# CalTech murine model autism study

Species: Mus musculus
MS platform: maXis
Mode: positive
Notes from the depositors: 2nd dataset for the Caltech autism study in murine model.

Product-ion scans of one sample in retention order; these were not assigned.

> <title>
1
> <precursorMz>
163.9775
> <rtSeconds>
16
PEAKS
101.008	10
112.042	13
117.055	12
119.017	16
120.020	7
122.084	6
124.015	7
127.014	8
137.079	8
137.104	6
141.008	7
142.033	76
145.014	7
145.053	10
152.055	10
153.028	14
160.043	14
163.979	100
$$$$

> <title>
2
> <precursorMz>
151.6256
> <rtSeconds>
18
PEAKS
81.013	32
84.080	48
85.063	17
88.037	16
104.052	14
109.080	22
110.010	27
114.127	100
116.128	15
120.046	17
124.078	16
129.000	38
133.050	19
134.061	31
134.831	18
135.030	49
136.076	23
146.028	46
$$$$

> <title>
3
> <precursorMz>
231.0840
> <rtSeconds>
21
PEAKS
83.048	13
86.060	16
95.049	13
111.006	15
116.072	16
132.065	12
144.032	19
145.880	14
155.122	12
158.015	16
162.034	12
170.085	12
172.089	11
187.076	12
190.963	16
208.973	11
212.134	14
231.081	100
$$$$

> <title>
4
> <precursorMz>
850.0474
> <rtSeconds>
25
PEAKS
231.090	5
243.941	4
247.943	3
272.990	3
317.006	4
319.942	4
462.010	3
470.180	4
543.966	6
548.042	4
583.974	3
631.923	4
655.946	3
675.978	15
676.994	4
808.002	100
809.008	16
850.042	23
$$$$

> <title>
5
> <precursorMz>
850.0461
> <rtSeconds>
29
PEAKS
245.896	4
276.981	4
299.923	6
329.972	4
337.944	4
359.942	4
531.017	4
563.968	6
675.983	7
676.982	8
680.925	4
695.014	5
807.857	5
807.928	6
808.005	100
809.005	14
810.007	5
850.044	53
$$$$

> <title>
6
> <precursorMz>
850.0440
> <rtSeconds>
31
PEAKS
245.930	6
257.934	6
297.932	5
336.066	4
354.987	4
451.960	5
514.087	5
563.963	5
583.979	5
627.993	4
655.964	5
675.990	4
807.886	5
807.934	9
807.998	100
809.012	22
810.000	7
850.049	33
$$$$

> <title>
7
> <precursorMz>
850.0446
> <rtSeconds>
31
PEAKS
154.089	4
231.091	5
245.936	6
247.934	4
431.946	6
471.953	5
563.962	8
614.055	4
675.985	4
676.979	5
695.994	4
806.091	4
807.909	4
808.004	100
808.069	5
809.002	12
810.000	7
850.048	26
$$$$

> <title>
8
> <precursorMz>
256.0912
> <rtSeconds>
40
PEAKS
85.031	12
119.061	12
132.953	26
150.043	11
150.968	33
155.979	18
164.084	14
173.011	15
173.982	100
174.986	16
191.104	13
196.070	24
197.079	18
215.993	31
224.994	11
228.041	16
232.039	17
256.093	80
$$$$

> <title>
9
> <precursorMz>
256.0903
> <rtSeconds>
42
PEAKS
129.994	22
131.964	17
132.956	11
140.040	12
150.068	35
150.969	18
155.973	53
163.035	12
168.981	17
170.156	11
173.982	64
192.990	12
215.991	19
229.069	12
232.024	12
238.162	12
239.150	30
256.091	100
$$$$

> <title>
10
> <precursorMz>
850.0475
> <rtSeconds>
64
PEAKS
212.236	4
230.926	5
245.941	8
259.947	3
295.095	3
319.935	9
331.111	4
355.126	3
366.090	3
387.911	3
451.960	9
543.967	7
563.979	7
675.982	19
695.974	5
808.002	100
809.005	16
850.043	26
$$$$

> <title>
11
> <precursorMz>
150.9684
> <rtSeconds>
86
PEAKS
79.056	15
91.050	10
122.018	14
131.951	22
131.997	5
132.961	5
150.970	100
$$$$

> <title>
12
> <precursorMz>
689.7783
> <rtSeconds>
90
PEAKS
85.029	14
87.042	10
126.053	14
129.053	15
138.055	10
159.064	14
169.071	10
183.081	21
198.086	16
199.074	14
239.113	13
259.090	56
421.145	28
497.198	16
510.705	54
511.203	17
600.263	100
601.262	25
$$$$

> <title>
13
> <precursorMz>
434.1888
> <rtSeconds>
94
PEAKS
125.070	9
127.086	15
149.021	18
156.062	12
169.097	15
186.926	12
201.069	15
237.116	10
252.089	13
287.040	9
304.127	9
323.160	22
332.211	9
340.921	10
380.167	9
402.971	10
416.170	10
434.188	100
$$$$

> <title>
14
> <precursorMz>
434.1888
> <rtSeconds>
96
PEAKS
126.065	6
151.089	8
180.994	6
191.028	6
201.066	6
237.056	6
237.123	6
249.060	6
301.154	9
323.164	10
389.192	6
390.154	6
392.151	7
416.174	11
418.166	6
424.092	9
432.128	6
434.188	100
$$$$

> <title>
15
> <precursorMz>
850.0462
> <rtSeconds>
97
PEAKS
275.055	4
308.041	3
325.110	3
337.951	7
398.152	5
542.094	3
563.964	9
616.585	5
642.131	4
669.032	3
675.992	8
737.752	4
784.654	5
808.001	100
809.006	11
810.002	4
823.060	3
850.041	33
$$$$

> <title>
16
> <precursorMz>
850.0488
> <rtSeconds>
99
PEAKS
122.026	6
191.027	5
222.133	5
228.913	8
245.936	6
286.074	7
359.944	6
360.930	8
408.128	5
431.949	5
498.050	5
530.753	5
544.001	6
675.978	8
695.980	6
808.002	100
808.996	30
850.046	18
$$$$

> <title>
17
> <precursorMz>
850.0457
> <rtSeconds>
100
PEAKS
173.990	4
200.100	4
204.090	6
243.935	4
248.071	5
273.164	5
302.125	4
482.077	4
501.021	5
523.967	4
543.964	6
637.936	5
672.664	5
675.970	7
677.982	6
808.000	100
809.007	16
850.044	24
$$$$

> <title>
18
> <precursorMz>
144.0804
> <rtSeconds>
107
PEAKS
116.041	5
117.058	4
122.018	8
125.988	4
133.065	6
139.022	14
144.081	100
$$$$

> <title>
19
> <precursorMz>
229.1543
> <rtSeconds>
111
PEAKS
86.095	37
87.100	6
116.071	77
126.053	7
129.957	7
135.067	11
140.069	6
150.031	5
166.105	6
182.111	6
184.088	7
187.044	7
193.092	6
195.065	7
202.097	6
205.137	7
216.050	8
229.156	100
$$$$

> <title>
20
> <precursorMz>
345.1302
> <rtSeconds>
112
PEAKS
86.097	6
130.066	17
145.098	6
163.077	9
174.079	6
194.060	5
231.080	7
242.089	5
259.120	13
284.111	6
284.137	12
302.120	11
326.168	5
327.120	19
327.198	6
343.156	13
343.192	16
345.130	100
$$$$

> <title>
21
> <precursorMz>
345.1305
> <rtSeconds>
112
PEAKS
116.069	8
132.042	9
151.061	4
194.069	7
195.073	4
208.090	4
231.078	4
232.105	5
242.093	4
243.097	4
257.115	4
259.118	11
284.113	8
302.126	11
327.123	19
327.199	9
343.185	17
345.130	100
$$$$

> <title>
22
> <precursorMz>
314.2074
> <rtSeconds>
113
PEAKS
102.094	13
109.057	18
110.069	21
114.063	15
137.059	13
142.084	13
175.076	14
176.923	16
192.110	14
220.111	13
252.140	13
266.143	15
268.204	62
290.056	13
295.098	22
312.153	13
312.181	14
314.209	100
$$$$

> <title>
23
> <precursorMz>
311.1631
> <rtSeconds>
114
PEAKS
109.102	53
110.074	76
113.001	58
139.091	61
149.131	67
150.050	71
165.079	56
179.092	53
186.070	59
209.036	55
218.118	58
222.113	62
274.091	61
292.104	61
295.128	61
309.146	100
309.191	61
309.276	68
$$$$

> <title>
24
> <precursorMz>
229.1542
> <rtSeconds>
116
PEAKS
86.098	27
87.098	6
114.971	7
115.092	8
116.071	99
136.075	18
138.022	7
157.019	7
162.984	9
164.114	10
173.117	6
176.080	11
182.071	8
183.093	14
195.051	9
210.068	6
212.096	14
229.155	100
$$$$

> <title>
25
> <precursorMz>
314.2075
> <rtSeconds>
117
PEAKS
102.956	10
114.065	25
121.048	10
125.065	10
167.080	12
200.095	12
216.119	15
234.081	12
238.046	10
253.991	17
254.993	12
255.171	10
268.203	12
269.186	12
284.948	10
312.145	12
312.198	14
314.209	100
$$$$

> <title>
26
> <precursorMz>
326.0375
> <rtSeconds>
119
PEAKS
91.883	13
179.069	12
185.108	13
190.047	12
232.033	25
233.037	15
246.044	22
261.034	12
278.177	13
282.031	12
307.132	13
308.021	21
308.144	13
308.187	12
324.099	13
324.146	21
324.217	13
326.038	100
$$$$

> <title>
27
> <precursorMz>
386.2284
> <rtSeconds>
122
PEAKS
128.064	7
154.976	7
156.074	14
174.063	12
193.067	8
225.053	8
243.132	9
275.143	7
326.143	7
340.220	9
342.249	8
343.133	12
349.175	7
369.165	7
379.107	8
384.179	19
384.206	24
386.226	100
$$$$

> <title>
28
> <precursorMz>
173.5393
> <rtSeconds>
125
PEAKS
127.978	18
128.065	11
130.000	15
131.972	16
141.142	13
144.030	14
147.011	16
148.038	98
150.018	13
150.973	11
156.103	21
161.011	100
161.049	19
162.024	18
162.052	27
170.018	59
171.028	16
172.021	15
$$$$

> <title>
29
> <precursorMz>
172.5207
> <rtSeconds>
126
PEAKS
84.078	12
113.961	33
117.092	14
126.094	15
132.001	10
135.066	11
139.038	10
147.015	19
148.039	61
149.978	12
152.075	11
155.002	10
161.012	100
162.029	27
162.055	31
162.976	12
167.010	16
170.017	49
$$$$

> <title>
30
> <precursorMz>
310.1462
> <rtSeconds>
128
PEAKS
84.082	6
130.072	5
137.046	5
146.029	21
154.060	5
177.050	5
201.095	6
210.120	5
248.139	6
261.070	5
273.048	6
273.071	7
274.092	7
280.079	6
281.158	5
308.108	5
308.133	7
310.147	100
$$$$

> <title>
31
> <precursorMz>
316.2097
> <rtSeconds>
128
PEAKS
102.091	50
116.073	13
123.117	31
149.055	13
172.095	12
195.113	14
196.064	12
209.136	15
241.112	14
243.110	13
247.014	14
253.155	14
258.180	12
291.165	12
299.153	12
303.082	13
314.101	15
316.208	100
$$$$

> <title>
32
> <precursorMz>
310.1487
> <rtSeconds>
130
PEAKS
130.087	27
136.077	23
145.053	19
187.089	18
205.064	21
245.223	40
261.081	18
263.025	31
263.230	21
267.152	19
272.049	19
273.037	19
273.080	38
274.095	28
296.367	20
308.112	19
308.155	22
310.146	100
$$$$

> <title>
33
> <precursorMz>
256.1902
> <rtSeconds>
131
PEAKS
84.043	12
84.079	26
86.082	13
102.088	27
123.119	67
131.025	14
152.039	12
161.011	12
172.060	12
173.967	15
193.134	37
200.142	17
202.107	38
223.064	14
238.182	21
239.186	13
249.069	14
256.189	100
$$$$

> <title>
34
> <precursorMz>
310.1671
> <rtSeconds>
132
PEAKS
85.029	71
88.040	44
110.067	100
133.077	53
143.115	62
150.057	42
166.055	45
167.135	44
179.827	42
192.064	52
193.078	58
202.107	49
225.013	52
231.118	49
249.075	47
292.100	66
294.121	51
310.164	71
$$$$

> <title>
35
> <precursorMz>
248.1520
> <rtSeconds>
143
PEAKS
112.111	5
117.053	5
133.103	5
144.077	5
155.121	10
169.989	5
181.065	5
203.102	5
207.085	6
211.115	10
225.090	50
226.092	10
229.203	32
230.012	5
230.203	8
238.049	8
239.126	6
248.152	100
$$$$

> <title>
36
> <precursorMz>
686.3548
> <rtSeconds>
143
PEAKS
144.069	4
159.090	4
168.074	5
176.078	5
182.070	4
213.123	17
225.095	10
266.108	4
291.990	4
367.209	5
466.269	7
472.232	4
478.289	5
493.279	6
495.294	100
496.299	31
683.218	6
684.351	4
$$$$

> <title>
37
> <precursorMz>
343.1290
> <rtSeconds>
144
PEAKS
110.096	8
114.057	8
138.068	9
157.082	9
168.073	9
170.093	9
172.118	9
202.103	9
213.065	18
233.037	9
283.068	12
283.112	9
325.115	16
326.145	12
332.703	10
341.153	25
341.185	13
343.127	100
$$$$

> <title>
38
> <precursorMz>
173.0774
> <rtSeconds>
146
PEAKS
84.080	15
86.095	28
100.940	11
105.069	12
121.004	12
127.101	17
132.008	12
132.105	19
132.958	11
133.941	8
146.063	23
150.019	12
150.970	14
164.987	10
167.004	10
173.077	100
$$$$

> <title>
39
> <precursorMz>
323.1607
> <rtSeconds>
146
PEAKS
124.075	100
136.076	12
149.057	11
162.101	11
173.088	12
175.109	12
178.072	10
182.100	11
188.079	10
193.083	11
210.085	11
211.150	10
244.006	10
283.058	19
303.140	10
306.081	12
308.215	10
321.195	12
$$$$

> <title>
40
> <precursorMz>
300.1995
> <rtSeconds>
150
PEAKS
109.062	10
110.033	11
114.089	11
116.073	14
123.117	11
145.021	13
162.055	10
173.019	10
202.103	37
221.080	11
237.174	10
252.077	10
255.111	14
264.153	11
269.296	12
278.077	14
298.141	18
300.202	100
$$$$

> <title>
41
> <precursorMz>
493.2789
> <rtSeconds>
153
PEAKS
119.050	5
146.040	5
155.119	12
195.078	5
205.068	5
229.203	7
252.078	7
265.085	25
297.108	7
337.117	5
397.157	5
422.211	7
464.258	11
474.247	5
475.127	5
490.150	7
491.238	11
493.279	100
$$$$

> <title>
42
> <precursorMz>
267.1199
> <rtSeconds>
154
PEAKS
81.071	8
116.078	6
120.081	6
123.086	8
123.113	9
137.063	8
148.079	5
155.973	8
177.021	5
177.130	5
201.122	5
220.080	6
227.128	6
245.029	7
249.084	9
249.128	8
257.103	6
267.119	100
$$$$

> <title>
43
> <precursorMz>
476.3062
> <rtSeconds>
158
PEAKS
89.060	40
95.061	8
116.071	7
133.088	20
159.069	8
177.113	10
257.082	11
289.093	7
387.158	9
431.095	7
458.191	8
459.233	8
459.280	70
460.286	17
473.256	10
474.228	17
474.288	29
476.308	100
$$$$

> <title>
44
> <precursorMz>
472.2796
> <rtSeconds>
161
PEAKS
137.060	10
189.103	4
206.117	18
213.125	5
223.154	4
235.145	6
236.128	21
259.097	6
260.110	5
276.205	4
277.191	13
306.213	8
335.000	4
377.125	5
462.652	5
470.115	4
470.149	6
472.281	100
$$$$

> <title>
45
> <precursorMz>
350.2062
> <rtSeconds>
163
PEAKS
81.069	22
143.095	18
145.051	16
199.141	14
202.106	36
242.128	16
243.144	39
245.145	19
248.137	19
250.158	33
253.197	20
271.204	14
289.213	21
299.075	17
307.238	16
348.168	20
348.223	14
350.209	100
$$$$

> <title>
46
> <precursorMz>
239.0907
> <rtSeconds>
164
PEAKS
117.067	10
126.058	8
126.104	9
132.040	9
139.037	7
145.033	9
155.082	8
155.973	11
158.093	10
162.029	15
171.027	10
178.053	9
183.119	11
211.074	15
221.160	8
223.063	14
224.084	20
239.092	100
$$$$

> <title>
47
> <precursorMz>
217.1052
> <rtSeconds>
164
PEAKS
93.074	9
99.093	10
114.091	9
116.058	7
132.957	13
133.954	5
134.997	5
137.096	6
141.091	7
149.059	7
150.969	6
155.069	12
155.970	7
178.096	6
188.106	7
199.093	8
209.019	9
217.103	100
$$$$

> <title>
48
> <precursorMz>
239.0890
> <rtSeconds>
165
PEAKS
123.116	6
128.112	7
131.087	5
140.038	7
147.077	6
159.974	5
162.048	8
164.108	7
169.921	6
173.983	6
175.051	7
195.016	7
195.076	5
213.058	5
216.026	5
216.072	7
218.074	9
239.092	100
$$$$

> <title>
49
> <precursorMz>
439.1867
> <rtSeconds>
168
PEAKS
119.047	13
147.044	74
201.057	35
203.117	9
204.102	58
205.111	9
256.059	27
257.068	9
263.074	7
274.191	12
275.177	25
291.063	9
292.199	31
298.109	14
323.093	25
422.161	10
437.237	9
439.187	100
$$$$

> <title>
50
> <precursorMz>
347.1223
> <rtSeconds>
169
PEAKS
123.042	18
132.923	12
149.061	29
157.103	19
181.051	13
188.070	17
188.096	14
190.050	14
212.077	16
237.084	15
283.086	12
301.119	30
324.795	14
328.187	13
331.122	12
345.122	14
345.192	12
347.124	100
$$$$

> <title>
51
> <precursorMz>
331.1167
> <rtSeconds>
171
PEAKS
107.051	25
121.067	20
140.072	14
147.046	25
149.059	100
150.062	26
161.056	23
230.029	16
258.166	18
265.089	13
267.168	14
278.085	22
278.925	18
295.102	35
313.104	46
314.087	16
315.222	16
329.218	22
$$$$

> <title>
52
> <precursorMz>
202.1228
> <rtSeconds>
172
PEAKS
106.065	12
118.964	9
149.094	9
155.098	7
155.968	8
156.052	10
160.971	11
171.049	8
173.114	26
173.959	8
173.981	8
174.092	26
178.109	7
178.973	7
183.133	9
185.113	13
187.094	9
202.124	100
$$$$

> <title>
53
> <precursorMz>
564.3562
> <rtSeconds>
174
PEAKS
89.061	25
136.037	15
192.103	16
197.135	16
203.082	22
249.105	21
259.096	18
269.104	18
295.074	17
393.114	19
414.108	15
485.776	16
545.208	18
547.341	29
561.240	30
562.236	21
562.302	20
564.358	100
$$$$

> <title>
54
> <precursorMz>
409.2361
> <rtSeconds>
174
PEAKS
86.097	8
110.071	12
120.079	9
129.104	5
209.104	4
216.134	6
217.137	5
233.164	6
234.172	3
261.163	3
320.136	5
322.190	3
332.193	3
340.196	3
358.212	3
391.157	4
404.213	3
409.237	100
$$$$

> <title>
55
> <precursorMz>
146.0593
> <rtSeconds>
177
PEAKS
104.044	36
118.066	100
119.071	40
141.012	24
$$$$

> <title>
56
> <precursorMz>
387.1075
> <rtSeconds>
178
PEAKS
182.050	100
186.053	23
194.049	47
199.139	27
201.074	32
203.117	28
221.080	26
237.089	24
238.096	53
263.119	28
265.080	60
297.113	35
320.142	23
323.091	40
341.097	92
345.133	24
351.091	30
385.219	44
$$$$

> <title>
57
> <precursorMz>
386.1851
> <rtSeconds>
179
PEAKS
86.100	8
129.068	10
161.058	8
164.070	8
174.061	7
182.050	29
182.121	10
183.034	7
194.048	20
265.078	9
290.149	11
299.050	8
325.102	8
341.106	25
348.182	8
384.145	11
384.247	16
386.185	100
$$$$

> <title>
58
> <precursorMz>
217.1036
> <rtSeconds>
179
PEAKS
110.912	6
116.962	11
135.121	11
155.973	25
160.054	6
162.035	17
191.088	6
196.040	6
203.124	5
208.056	12
210.991	5
217.105	100
$$$$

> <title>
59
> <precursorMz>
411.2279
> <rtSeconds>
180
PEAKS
107.048	10
117.068	7
138.091	44
149.089	5
164.082	9
168.099	16
180.101	100
214.127	13
219.903	7
235.098	6
274.145	65
305.179	7
355.101	6
376.099	7
399.190	6
409.195	7
409.235	24
411.230	93
$$$$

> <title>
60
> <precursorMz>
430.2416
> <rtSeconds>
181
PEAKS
126.056	12
127.853	14
167.069	11
216.125	32
217.124	20
224.129	17
257.114	12
257.184	14
259.120	12
313.240	12
334.116	12
349.127	12
399.109	18
413.121	12
427.098	12
428.163	20
428.238	32
430.242	100
$$$$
